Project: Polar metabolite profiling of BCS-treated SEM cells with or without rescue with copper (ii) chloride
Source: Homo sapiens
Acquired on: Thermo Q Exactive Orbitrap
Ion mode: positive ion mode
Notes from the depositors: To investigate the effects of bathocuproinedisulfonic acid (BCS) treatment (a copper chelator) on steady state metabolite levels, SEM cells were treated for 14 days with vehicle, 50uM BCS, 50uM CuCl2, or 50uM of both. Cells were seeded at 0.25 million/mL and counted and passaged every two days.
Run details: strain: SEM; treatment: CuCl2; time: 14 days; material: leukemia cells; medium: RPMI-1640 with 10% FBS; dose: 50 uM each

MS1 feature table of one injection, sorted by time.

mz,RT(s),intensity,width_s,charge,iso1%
81.393,108,8.1e5,13,-,-
692.288,108,6.5e5,7,-,-
84.283,108,6.3e5,12,-,-
612.551,108,6.1e5,9,-,-
684.196,108,5.5e5,9,1,66
190.050,108,5.5e5,10,-,-
695.352,108,5.4e5,7,-,-
646.252,108,5.2e5,9,-,-
774.537,108,5.0e5,10,1,52
610.180,108,4.6e5,10,-,-
688.260,108,4.5e5,6,-,-
313.273,108,4.4e5,7,-,-
84.506,108,4.1e5,12,-,-
878.563,108,4.0e5,9,1,55
638.568,108,4.0e5,7,1,63
658.538,108,3.4e5,6,-,-
610.535,108,2.9e5,7,-,-
924.266,108,2.3e5,6,-,-
85.170,108,1.9e5,7,-,-
810.523,108,1.8e5,7,-,-
466.174,109,8.1e5,10,-,-
870.988,109,7.5e5,7,-,-
518.368,109,7.4e5,9,-,-
520.508,109,7.0e5,7,-,-
81.505,109,6.5e5,9,-,-
822.594,109,6.4e5,16,-,-
764.550,109,5.6e5,10,-,-
536.165,109,5.3e5,9,-,-
167.034,109,4.5e5,7,-,-
449.148,109,4.3e5,9,-,-
85.394,109,3.9e5,9,-,-
280.162,109,3.7e5,15,-,-
92.844,109,3.6e5,6,-,-
589.565,109,3.4e5,6,-,-
818.565,109,3.2e5,7,-,-
758.214,109,3.1e5,13,-,-
730.569,111,7.8e5,13,-,-
462.965,111,7.5e5,10,-,-
92.732,111,7.0e5,10,-,-
92.508,111,6.8e5,10,-,-
